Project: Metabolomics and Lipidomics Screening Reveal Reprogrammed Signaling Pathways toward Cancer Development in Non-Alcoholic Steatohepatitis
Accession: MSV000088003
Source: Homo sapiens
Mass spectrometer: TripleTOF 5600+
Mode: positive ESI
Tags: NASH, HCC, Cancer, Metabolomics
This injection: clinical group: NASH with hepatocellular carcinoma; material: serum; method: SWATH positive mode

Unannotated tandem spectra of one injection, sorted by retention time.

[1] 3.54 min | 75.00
> '53.001' '0.18'
> '53.039' '0.06'
> '55.016' '0.03'
> '55.054' '0.15'
> '56.049' '0.10'
> '57.059' '0.04'
> '58.066' '0.06'
> '59.049' '1.00'
> '60.044' '0.71'
> '61.034' '0.32'
> '65.036' '0.08'
> '67.051' '0.03'
> '69.043' '0.24'
> '69.069' '0.02'
> '70.044' '0.03'
> '70.064' '0.07'
> '71.051' '0.03'
> '72.043' '0.05'
> '72.076' '0.03'
> '73.064' '0.04'

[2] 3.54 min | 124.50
> '55.029' '0.14'
> '55.055' '0.11'
> '56.050' '0.12'
> '58.066' '0.65'
> '59.050' '0.26'
> '59.074' '0.12'
> '65.040' '0.25'
> '69.071' '0.33'
> '70.066' '0.21'
> '73.066' '0.13'
> '77.039' '0.18'
> '79.054' '0.12'
> '84.045' '0.28'
> '86.097' '1.00'
> '91.056' '0.38'
> '94.042' '0.17'
> '110.035' '0.34'
> '114.069' '0.13'
> '118.089' '0.68'
> '119.036' '0.80'
> '119.088' '0.10'
> '121.032' '0.12'

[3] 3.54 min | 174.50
> '70.064' '0.05'
> '77.038' '0.13'
> '91.054' '0.47'
> '92.055' '0.06'
> '95.048' '0.21'
> '107.048' '0.09'
> '118.069' '0.05'
> '119.048' '0.52'
> '120.052' '0.06'
> '123.043' '0.61'
> '124.045' '0.05'
> '136.075' '1.00'
> '137.078' '0.10'
> '141.040' '0.06'
> '147.044' '0.21'
> '149.021' '0.06'
> '152.010' '0.06'
> '157.095' '0.06'
> '162.113' '0.13'
> '165.055' '0.42'
> '166.059' '0.07'
> '169.036' '0.19'

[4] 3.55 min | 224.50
> '70.064' '0.25'
> '91.053' '0.15'
> '115.052' '0.14'
> '128.059' '0.18'
> '129.068' '0.19'
> '142.085' '0.39'
> '145.099' '0.13'
> '149.023' '0.49'
> '159.063' '0.13'
> '165.057' '0.21'
> '169.035' '0.18'
> '176.064' '0.14'
> '177.127' '0.19'
> '191.002' '0.22'
> '203.052' '0.37'
> '203.150' '0.15'
> '204.064' '0.57'
> '205.158' '1.00'
> '207.174' '0.15'
> '217.177' '0.15'
> '219.172' '0.30'
> '220.179' '0.30'

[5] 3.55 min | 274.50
> '86.097' '0.03'
> '119.089' '0.03'
> '121.029' '0.04'
> '123.053' '0.04'
> '132.102' '0.06'
> '135.004' '0.03'
> '136.076' '0.04'
> '137.047' '0.19'
> '141.064' '0.03'
> '149.024' '1.00'
> '150.029' '0.09'
> '150.078' '0.06'
> '159.027' '0.11'
> '164.918' '0.03'
> '165.056' '0.02'
> '176.068' '0.04'
> '203.055' '0.04'
> '205.088' '0.06'
> '213.000' '0.03'
> '226.046' '0.18'
> '241.187' '0.03'
> '242.021' '0.04'

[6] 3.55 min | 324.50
> '96.922' '0.15'
> '111.118' '0.19'
> '132.102' '0.23'
> '136.078' '0.44'
> '137.047' '0.75'
> '142.942' '0.19'
> '147.045' '0.16'
> '154.050' '0.15'
> '159.029' '0.48'
> '164.920' '0.35'
> '165.055' '0.29'
> '175.004' '0.26'
> '176.066' '0.33'
> '180.901' '0.24'
> '182.082' '1.00'
> '197.929' '0.21'
> '203.053' '0.28'
> '204.067' '0.37'
> '226.049' '0.85'
> '242.019' '0.52'
> '301.145' '0.32'
> '315.274' '0.19'

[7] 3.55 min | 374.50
> '73.045' '0.48'
> '149.022' '0.33'
> '165.052' '0.09'
> '182.080' '0.15'
> '203.053' '0.12'
> '204.061' '0.11'
> '226.046' '0.29'
> '242.020' '0.17'
> '250.966' '0.33'
> '265.023' '0.09'
> '266.998' '0.98'
> '267.998' '0.26'
> '268.995' '0.16'
> '269.997' '0.09'
> '281.048' '0.19'
> '355.068' '1.00'
> '356.070' '0.31'
> '357.064' '0.28'
> '358.067' '0.10'
> '371.101' '0.55'
> '371.303' '0.09'
> '372.100' '0.14'

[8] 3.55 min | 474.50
> '147.063' '0.24'
> '207.030' '0.14'
> '221.083' '0.34'
> '226.043' '0.48'
> '242.016' '0.34'
> '281.050' '0.17'
> '295.100' '0.30'
> '324.985' '0.10'
> '341.016' '1.00'
> '342.017' '0.40'
> '343.016' '0.23'
> '369.120' '0.25'
> '370.117' '0.11'
> '371.124' '0.13'
> '429.086' '0.79'
> '430.089' '0.41'
> '431.081' '0.17'
> '445.113' '0.67'
> '446.119' '0.42'
> '447.111' '0.18'
> '448.119' '0.11'
> '462.152' '0.18'

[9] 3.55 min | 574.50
> '221.090' '0.35'
> '242.021' '0.74'
> '257.988' '0.58'
> '355.081' '0.48'
> '357.932' '0.31'
> '371.100' '0.46'
> '383.940' '1.00'
> '417.890' '0.45'
> '441.904' '0.38'
> '500.908' '0.41'
> '535.187' '0.63'
> '550.771' '0.34'
> '551.227' '0.73'
> '551.430' '0.34'
> '552.204' '0.43'
> '554.486' '0.68'
> '563.920' '0.43'
> '564.531' '0.43'
> '567.467' '0.34'
> '567.555' '0.34'
> '568.464' '0.60'
> '571.049' '0.57'

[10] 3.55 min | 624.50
> '221.085' '0.22'
> '222.089' '0.07'
> '226.048' '0.06'
> '242.021' '0.22'
> '257.995' '0.07'
> '267.003' '0.10'
> '281.055' '0.14'
> '329.211' '0.06'
> '355.070' '0.65'
> '356.068' '0.20'
> '357.071' '0.13'
> '416.038' '0.08'
> '491.048' '0.07'
> '593.519' '0.08'
> '604.983' '0.08'
> '610.185' '1.00'
> '611.187' '0.65'
> '612.184' '0.52'
> '613.179' '0.29'
> '614.181' '0.09'
> '614.898' '0.09'
> '615.143' '0.12'

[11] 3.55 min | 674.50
> '220.034' '0.27'
> '221.083' '0.20'
> '242.019' '0.42'
> '257.990' '0.20'
> '341.015' '0.54'
> '355.068' '0.31'
> '356.066' '0.15'
> '359.038' '0.28'
> '369.121' '0.21'
> '395.307' '0.21'
> '429.084' '1.00'
> '430.093' '0.69'
> '431.081' '0.28'
> '467.356' '0.40'
> '507.936' '0.23'
> '634.583' '0.22'
> '655.930' '0.15'
> '659.886' '0.15'
> '660.227' '0.15'
> '661.653' '0.17'
> '672.492' '0.29'
> '672.937' '0.15'

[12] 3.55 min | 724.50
> '112.892' '0.34'
> '204.058' '0.28'
> '219.125' '0.29'
> '242.020' '0.46'
> '299.264' '0.33'
> '341.970' '0.45'
> '383.934' '0.72'
> '423.346' '0.30'
> '438.067' '0.41'
> '459.947' '0.42'
> '467.375' '1.00'
> '497.840' '0.43'
> '528.978' '0.45'
> '631.737' '0.49'
> '705.400' '0.39'
> '705.839' '0.26'
> '707.648' '0.26'
> '708.588' '0.26'
> '709.596' '0.52'
> '709.683' '0.52'
> '710.698' '0.39'
> '713.612' '0.26'
